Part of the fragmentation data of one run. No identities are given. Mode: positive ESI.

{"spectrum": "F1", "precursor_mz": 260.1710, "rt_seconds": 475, "masses": [146.0593, 147.0697, 160.0347, 174.0554, 175.0632, 176.0662, 186.0578, 188.0689, 207.7859, 258.1469], "heights": [21, 13, 6, 11, 100, 15, 18, 14, 7, 20]}

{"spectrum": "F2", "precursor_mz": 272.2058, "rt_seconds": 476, "masses": [146.0579, 159.0665, 168.1004, 172.0749, 177.0761, 184.0765, 185.0872, 186.0645, 195.0685, 270.1842], "heights": [17, 68, 17, 48, 15, 100, 62, 15, 15, 67]}

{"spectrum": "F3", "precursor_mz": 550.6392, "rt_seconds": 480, "masses": [149.0154, 286.1434, 294.1828, 298.3443, 313.1810, 316.2613, 334.1449, 547.3568, 548.9699, 550.6323], "heights": [7, 8, 15, 12, 6, 5, 6, 6, 6, 100]}

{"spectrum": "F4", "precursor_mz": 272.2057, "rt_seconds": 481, "masses": [145.0501, 159.0697, 160.0700, 172.0760, 173.0839, 175.0669, 184.0767, 185.0798, 270.1860, 272.2031], "heights": [10, 13, 13, 29, 17, 29, 26, 16, 52, 100]}

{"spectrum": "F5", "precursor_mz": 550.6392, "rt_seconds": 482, "masses": [212.1168, 218.9759, 298.3494, 366.1231, 368.1260, 530.5029, 548.3558, 548.6096], "heights": [21, 19, 100, 19, 29, 19, 19, 22]}

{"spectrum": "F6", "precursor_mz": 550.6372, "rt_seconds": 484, "masses": [249.9545, 258.1427, 270.1902, 298.3468, 299.3400, 510.3607, 547.3795], "heights": [37, 63, 40, 100, 69, 44, 65]}

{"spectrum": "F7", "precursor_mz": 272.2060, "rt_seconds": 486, "masses": [159.0724, 168.0821, 172.0731, 173.0816, 175.0596, 184.0689, 185.0819, 186.0512, 256.1190, 270.1851], "heights": [75, 34, 52, 26, 81, 89, 52, 42, 24, 100]}

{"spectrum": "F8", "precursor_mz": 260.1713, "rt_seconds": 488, "masses": [144.0387, 146.0600, 147.0712, 159.0683, 174.0439, 175.0616, 176.0688, 186.0537, 188.0702, 200.0672], "heights": [6, 8, 22, 9, 6, 100, 21, 16, 11, 5]}

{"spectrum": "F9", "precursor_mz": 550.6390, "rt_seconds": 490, "masses": [85.1046, 156.1004, 286.2133, 295.1896, 298.3453, 299.3498, 316.1934, 479.3607, 547.3681, 550.6332], "heights": [10, 10, 11, 7, 18, 7, 7, 9, 10, 100]}

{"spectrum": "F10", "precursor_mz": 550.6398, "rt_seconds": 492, "masses": [113.1253, 147.0843, 213.1212, 216.9252, 298.3434, 336.1985, 507.3326, 508.3668, 548.3488, 548.6113], "heights": [39, 54, 28, 31, 100, 35, 34, 27, 19, 42]}

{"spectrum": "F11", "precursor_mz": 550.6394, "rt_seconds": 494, "masses": [214.2205, 270.2454, 296.3621, 298.3440, 481.2597, 509.3873, 548.6445, 550.6322], "heights": [7, 8, 8, 16, 7, 11, 8, 100]}

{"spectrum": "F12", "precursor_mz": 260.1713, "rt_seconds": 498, "masses": [118.0656, 146.0598, 147.0699, 174.0476, 175.0621, 176.0695, 188.0755, 190.0973, 202.0829, 258.1451], "heights": [5, 17, 18, 10, 100, 13, 9, 5, 6, 8]}

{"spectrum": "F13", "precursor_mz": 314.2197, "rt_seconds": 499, "masses": [136.8260, 146.0583, 173.0784, 175.0647, 186.0543, 188.0704, 189.0813, 297.1523, 312.2011, 312.3620], "heights": [40, 29, 37, 66, 32, 100, 34, 32, 62, 32]}

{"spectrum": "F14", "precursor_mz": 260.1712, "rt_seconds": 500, "masses": [130.0673, 146.0616, 147.0677, 159.0630, 174.0523, 175.0647, 176.0692, 186.0578, 188.0691, 189.0788], "heights": [10, 18, 9, 8, 11, 100, 15, 16, 22, 18]}

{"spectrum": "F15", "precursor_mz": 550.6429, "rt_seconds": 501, "masses": [298.3516, 393.3706], "heights": [100, 42]}

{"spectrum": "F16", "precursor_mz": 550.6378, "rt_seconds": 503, "masses": [149.0694, 213.1206, 243.9369, 287.1511, 296.3175, 298.3423, 481.2726, 504.3206, 518.2718, 548.3021], "heights": [28, 41, 36, 29, 30, 100, 28, 30, 28, 41]}

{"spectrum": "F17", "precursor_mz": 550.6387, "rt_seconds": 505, "masses": [141.1620, 164.9093, 198.0712, 260.1669, 286.1730, 296.3073, 298.3432, 299.3482, 519.3184, 550.6309], "heights": [6, 7, 8, 8, 9, 8, 21, 7, 8, 100]}

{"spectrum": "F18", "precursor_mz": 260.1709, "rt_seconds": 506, "masses": [104.0545, 146.0631, 147.0691, 161.0849, 175.0611, 176.0661, 186.0546, 188.0727, 189.0767, 258.1457], "heights": [12, 24, 37, 12, 100, 17, 24, 46, 16, 21]}

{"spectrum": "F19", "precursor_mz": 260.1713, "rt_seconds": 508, "masses": [130.0747, 146.0611, 147.0656, 159.0627, 175.0633, 176.0670, 186.0528, 188.0692, 189.0703, 258.1526], "heights": [6, 28, 22, 12, 100, 18, 27, 11, 7, 5]}

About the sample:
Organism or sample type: Pseudomonas aeruginosa
Acquired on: microTOF LC
Sample: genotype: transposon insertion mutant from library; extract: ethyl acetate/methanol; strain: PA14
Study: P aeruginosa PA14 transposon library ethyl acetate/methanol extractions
